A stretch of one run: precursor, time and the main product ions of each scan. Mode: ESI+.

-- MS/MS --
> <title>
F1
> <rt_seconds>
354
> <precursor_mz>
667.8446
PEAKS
147.0749 : 8, 183.1475 : 6, 229.1533 : 17, 230.1120 : 7, 244.1296 : 50,
245.1292 : 12, 278.1483 : 11, 341.1812 : 100, 342.1835 : 21, 419.2303 : 8,
526.2612 : 12, 599.3165 : 11, 622.0311 : 11, 665.3282 : 8

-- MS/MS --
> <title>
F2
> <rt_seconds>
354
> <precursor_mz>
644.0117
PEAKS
136.0745 : 37, 183.1494 : 26, 197.1267 : 26, 229.1542 : 85, 244.1299 : 66,
245.1156 : 43, 349.1432 : 25, 351.2008 : 55, 389.1758 : 33, 417.1732 : 27,
462.2256 : 51, 532.2361 : 100, 533.2394 : 27, 644.0212 : 38

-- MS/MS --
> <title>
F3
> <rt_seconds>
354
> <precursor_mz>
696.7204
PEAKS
201.1282 : 11, 217.1239 : 10, 229.1554 : 18, 244.1285 : 13, 245.1141 : 100,
246.1176 : 11, 267.1348 : 7, 342.1817 : 12, 415.2106 : 6, 455.2672 : 15,
583.3236 : 19, 584.3293 : 8, 622.0338 : 10, 638.3516 : 6

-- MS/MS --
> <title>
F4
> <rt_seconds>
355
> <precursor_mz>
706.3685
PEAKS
213.0849 : 6, 229.1555 : 6, 230.1135 : 100, 231.1169 : 11, 252.1347 : 6,
312.1545 : 12, 337.2229 : 22, 365.2178 : 27, 383.2283 : 24, 411.2218 : 37,
412.2290 : 8, 574.2882 : 8, 594.3231 : 14, 609.3382 : 13

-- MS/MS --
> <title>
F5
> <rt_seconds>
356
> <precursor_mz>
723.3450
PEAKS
212.1029 : 25, 229.1540 : 100, 230.1573 : 14, 244.1286 : 9, 280.2039 : 9,
289.1050 : 9, 360.1371 : 15, 379.1977 : 9, 439.2898 : 33, 440.2489 : 30,
440.2928 : 10, 441.2505 : 10, 534.2209 : 17, 647.3053 : 7

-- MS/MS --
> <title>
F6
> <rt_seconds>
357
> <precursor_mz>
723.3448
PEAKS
146.0831 : 6, 212.1039 : 20, 229.1544 : 100, 230.1583 : 14, 244.1307 : 4,
289.1043 : 15, 343.1957 : 5, 360.1382 : 15, 439.2917 : 13, 440.2495 : 33,
441.2522 : 6, 534.2184 : 19, 535.2206 : 5, 647.3049 : 6

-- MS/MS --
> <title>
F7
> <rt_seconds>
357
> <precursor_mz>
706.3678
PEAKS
213.0875 : 11, 229.1524 : 14, 230.1133 : 100, 231.1178 : 15, 245.1127 : 13,
312.1568 : 10, 337.2218 : 22, 365.2199 : 23, 383.2275 : 30, 411.2214 : 34,
594.3280 : 19, 595.3273 : 10, 609.3331 : 14, 644.0126 : 13

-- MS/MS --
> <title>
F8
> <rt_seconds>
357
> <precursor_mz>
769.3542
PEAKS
183.1459 : 6, 212.1040 : 13, 215.1376 : 4, 229.1547 : 33, 230.1105 : 5,
244.1304 : 5, 327.1632 : 5, 440.2528 : 5, 511.2444 : 4, 534.2182 : 5,
626.2994 : 6, 672.2947 : 11, 673.2981 : 7, 769.3564 : 100

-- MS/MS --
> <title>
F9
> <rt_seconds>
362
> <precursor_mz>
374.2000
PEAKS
116.0714 : 24, 124.1133 : 17, 136.0795 : 9, 167.1203 : 28, 181.1341 : 25,
197.1283 : 7, 203.0794 : 9, 209.1300 : 29, 213.1242 : 100, 229.1331 : 10,
231.1113 : 15, 233.1288 : 11, 277.1096 : 9, 326.2081 : 25

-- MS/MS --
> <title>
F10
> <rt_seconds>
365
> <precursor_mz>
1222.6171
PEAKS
136.0759 : 3, 212.1034 : 3, 229.1539 : 4, 245.1114 : 8, 344.1848 : 6,
383.2253 : 14, 384.2348 : 4, 440.2374 : 3, 472.2193 : 3, 586.3242 : 3,
627.3499 : 7, 628.3574 : 3, 769.3804 : 3, 1222.6146 : 100

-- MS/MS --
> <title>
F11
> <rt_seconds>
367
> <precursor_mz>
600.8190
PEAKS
155.0806 : 19, 183.1490 : 27, 211.1459 : 39, 217.1378 : 16, 229.1545 : 63,
245.1329 : 24, 247.1182 : 33, 275.1157 : 18, 286.1784 : 17, 312.1522 : 18,
360.1887 : 33, 383.2268 : 100, 384.2318 : 27, 411.2223 : 26

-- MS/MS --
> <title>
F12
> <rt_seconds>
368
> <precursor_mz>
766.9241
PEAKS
169.1352 : 17, 227.1014 : 30, 229.1529 : 17, 344.1804 : 100, 345.1845 : 19,
381.2121 : 26, 409.2088 : 69, 455.2652 : 18, 480.2810 : 21, 508.2767 : 97,
509.2761 : 28, 583.3221 : 65, 584.3279 : 20, 607.3439 : 28

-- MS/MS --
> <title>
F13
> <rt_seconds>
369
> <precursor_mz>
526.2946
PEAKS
98.0984 : 16, 120.0841 : 11, 181.0952 : 9, 197.1317 : 11, 197.1642 : 42,
225.1597 : 12, 245.1140 : 100, 246.1149 : 14, 342.1793 : 36, 410.1717 : 17,
455.2656 : 21, 472.2921 : 9, 523.2466 : 14, 524.2551 : 14

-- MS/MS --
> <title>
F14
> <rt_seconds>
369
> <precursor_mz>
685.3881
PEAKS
159.0729 : 12, 212.1048 : 40, 215.1378 : 14, 229.1545 : 65, 230.1110 : 16,
230.1552 : 16, 244.1288 : 19, 245.1284 : 14, 343.1950 : 14, 572.3110 : 26,
573.3040 : 17, 622.0305 : 100, 623.0367 : 15, 685.3947 : 85

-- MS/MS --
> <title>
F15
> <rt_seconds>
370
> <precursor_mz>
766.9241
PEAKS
169.1340 : 18, 227.1021 : 21, 344.1814 : 100, 345.1842 : 17, 381.2115 : 27,
409.2064 : 65, 410.2096 : 22, 455.2630 : 17, 480.2825 : 17, 508.2754 : 85,
509.2807 : 24, 583.3223 : 58, 584.3271 : 18, 607.3430 : 34

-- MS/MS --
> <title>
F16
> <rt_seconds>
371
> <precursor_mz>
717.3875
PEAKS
169.1353 : 13, 245.1129 : 100, 246.1186 : 13, 310.1391 : 10, 342.1807 : 11,
381.2140 : 20, 409.2065 : 46, 455.2634 : 18, 480.2784 : 11, 508.2773 : 47,
509.2827 : 15, 583.3228 : 42, 584.3263 : 16, 607.3460 : 12

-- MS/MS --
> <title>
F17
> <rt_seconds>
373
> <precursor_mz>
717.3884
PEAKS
169.1336 : 16, 245.1131 : 100, 246.1160 : 11, 310.1401 : 11, 342.1790 : 12,
381.2140 : 18, 409.2078 : 43, 410.2089 : 11, 480.2779 : 11, 508.2773 : 40,
509.2799 : 14, 583.3237 : 40, 584.3284 : 13, 607.3464 : 11

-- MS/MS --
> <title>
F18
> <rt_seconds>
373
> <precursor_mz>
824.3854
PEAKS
212.1022 : 18, 213.0902 : 14, 229.1543 : 100, 230.1590 : 16, 376.1500 : 14,
440.2483 : 49, 441.2513 : 16, 473.1685 : 20, 491.1776 : 57, 492.1795 : 14,
534.2202 : 27, 562.2162 : 27, 563.2167 : 12, 647.2991 : 12

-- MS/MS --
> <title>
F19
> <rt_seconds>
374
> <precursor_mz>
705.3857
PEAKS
226.1533 : 17, 229.1562 : 37, 230.1106 : 17, 244.1279 : 52, 245.1132 : 100,
254.1499 : 25, 340.1490 : 14, 342.1854 : 14, 397.2403 : 13, 411.1884 : 15,
455.2684 : 19, 583.3227 : 20, 584.3223 : 15, 644.0165 : 34

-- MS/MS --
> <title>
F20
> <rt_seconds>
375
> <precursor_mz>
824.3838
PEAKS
212.1021 : 21, 217.0817 : 14, 229.1547 : 100, 230.1601 : 10, 376.1542 : 11,
440.2494 : 59, 441.2506 : 12, 473.1646 : 18, 491.1751 : 56, 492.1788 : 20,
534.2183 : 22, 562.2153 : 31, 563.2180 : 13, 647.3060 : 17

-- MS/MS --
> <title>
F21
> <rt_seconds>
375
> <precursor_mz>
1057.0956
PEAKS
204.0867 : 5, 209.0891 : 5, 229.1566 : 8, 244.1307 : 5, 245.1114 : 100,
373.1732 : 7, 440.2440 : 9, 583.3245 : 26, 584.3334 : 6, 827.4275 : 34,
828.4286 : 12, 829.4424 : 6, 893.4794 : 5, 1032.6234 : 6

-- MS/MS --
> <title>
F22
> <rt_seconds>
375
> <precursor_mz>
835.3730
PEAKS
212.1033 : 15, 215.1418 : 24, 229.0974 : 18, 229.1555 : 100, 244.1304 : 28,
245.1141 : 38, 326.2075 : 15, 440.2493 : 32, 441.2527 : 17, 473.1645 : 15,
491.1809 : 25, 515.1823 : 21, 562.2092 : 23, 584.1937 : 20

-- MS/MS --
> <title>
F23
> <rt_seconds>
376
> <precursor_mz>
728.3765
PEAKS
147.0795 : 11, 169.1331 : 10, 200.1420 : 11, 212.1040 : 19, 217.0797 : 15,
229.1526 : 100, 230.1156 : 20, 244.1237 : 15, 245.1136 : 28, 274.0862 : 21,
292.1269 : 10, 440.2450 : 21, 508.2920 : 11, 534.2216 : 18

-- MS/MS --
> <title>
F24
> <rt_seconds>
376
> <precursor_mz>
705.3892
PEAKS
212.1067 : 23, 226.1594 : 17, 229.1557 : 84, 230.1532 : 16, 241.0827 : 23,
244.1298 : 24, 245.1145 : 100, 254.1534 : 18, 259.0903 : 19, 342.1791 : 23,
343.1910 : 16, 440.2514 : 22, 583.3223 : 28, 644.0078 : 45

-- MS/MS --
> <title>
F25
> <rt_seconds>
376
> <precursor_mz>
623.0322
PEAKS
291.9370 : 6, 331.9529 : 12, 351.9589 : 8, 393.9684 : 26, 413.9758 : 13,
415.9727 : 15, 455.9869 : 21, 457.9824 : 8, 475.9929 : 26, 477.9888 : 37,
540.0057 : 98, 541.0099 : 13, 558.0165 : 35, 623.0322 : 100

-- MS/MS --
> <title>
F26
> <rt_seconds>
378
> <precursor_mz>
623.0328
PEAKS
289.9446 : 8, 331.9534 : 12, 351.9598 : 8, 393.9697 : 20, 413.9768 : 14,
415.9731 : 15, 455.9857 : 16, 457.9822 : 5, 475.9937 : 21, 477.9887 : 38,
540.0057 : 100, 541.0085 : 12, 558.0171 : 34, 623.0315 : 97

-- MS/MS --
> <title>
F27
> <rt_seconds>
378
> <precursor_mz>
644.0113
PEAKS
130.0525 : 16, 147.0750 : 16, 167.0820 : 100, 195.0781 : 84, 196.0784 : 15,
215.1372 : 11, 229.1559 : 26, 230.1161 : 18, 244.1303 : 12, 262.1028 : 17,
353.1531 : 13, 381.1512 : 20, 641.2222 : 11, 644.0116 : 12

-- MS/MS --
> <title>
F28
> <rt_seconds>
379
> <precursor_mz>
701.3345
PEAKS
185.0929 : 13, 212.1008 : 14, 229.1550 : 100, 230.1585 : 15, 244.1330 : 14,
245.0784 : 19, 245.1120 : 11, 288.1213 : 19, 314.1434 : 10, 316.1128 : 18,
440.2488 : 36, 441.2533 : 12, 534.2206 : 21, 644.0101 : 24

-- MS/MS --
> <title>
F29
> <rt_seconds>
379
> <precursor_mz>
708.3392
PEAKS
212.1035 : 29, 226.1242 : 10, 229.1544 : 100, 231.1142 : 9, 241.0816 : 46,
244.1303 : 8, 245.1138 : 29, 259.0935 : 30, 302.1396 : 10, 314.1450 : 8,
330.1268 : 21, 440.2480 : 33, 534.2155 : 27, 647.3104 : 8

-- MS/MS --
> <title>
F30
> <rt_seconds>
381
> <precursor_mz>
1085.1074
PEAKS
227.1031 : 6, 344.1815 : 100, 345.1812 : 15, 376.1837 : 7, 472.2328 : 7,
537.2937 : 6, 583.3244 : 23, 584.3317 : 11, 638.3483 : 12, 848.4564 : 14,
926.5007 : 25, 927.5000 : 19, 928.4891 : 5, 1032.6030 : 11

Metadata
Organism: Cutibacterium acnes
Mass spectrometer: maXis
Preparation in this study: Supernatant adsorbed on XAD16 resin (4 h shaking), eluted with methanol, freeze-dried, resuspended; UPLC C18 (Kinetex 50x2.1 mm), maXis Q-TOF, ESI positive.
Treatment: monoculture
Material: culture supernatant XAD16 extract
Strain: KPA171202
Method: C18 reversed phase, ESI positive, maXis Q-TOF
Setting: anaerobic culture
Medium: BHI liquid medium
Project: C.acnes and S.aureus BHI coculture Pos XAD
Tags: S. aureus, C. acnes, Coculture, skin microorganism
